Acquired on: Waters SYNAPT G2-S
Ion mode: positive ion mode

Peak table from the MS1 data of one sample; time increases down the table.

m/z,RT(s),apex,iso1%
159.9566,83,4.3e2,-
203.9717,83,4.2e2,-
126.9477,83,2.2e2,-
197.9258,83,2.2e2,-
455.0882,88,2.8e3,-
247.8830,88,5.8e2,-
113.9399,88,5.1e2,-
222.9591,88,3.4e2,-
173.9325,88,3.1e2,-
141.0718,88,2.1e2,-
159.0276,91,3.3e3,-
153.0660,91,1.4e3,-
307.0428,91,1.1e3,-
134.9421,91,6.1e2,-
135.0302,91,5.8e2,-
197.9608,91,4.4e2,-
144.9818,91,3.3e2,-
168.9236,91,3.2e2,-
239.9393,91,2.4e2,-
246.8958,91,2.4e2,-
185.8932,91,2.2e2,-
185.8832,91,2.1e2,-
381.0787,95,8.1e2,-
150.9143,95,4.8e2,-
363.0911,95,3.5e2,-
218.8647,95,3.1e2,-
185.9276,95,2.9e2,-
266.9147,95,2.8e2,-
192.9290,95,2.1e2,-
268.1038,99,3.5e3,-
742.1994,99,8.7e2,26
179.9173,99,8.5e2,-
334.0875,99,7.5e2,-
390.5759,99,5.1e2,-
149.9068,99,4.0e2,-
229.1419,99,3.8e2,-
166.9585,99,3.7e2,-
296.9047,99,3.1e2,-
176.0700,99,2.8e2,-
291.8610,99,2.6e2,-
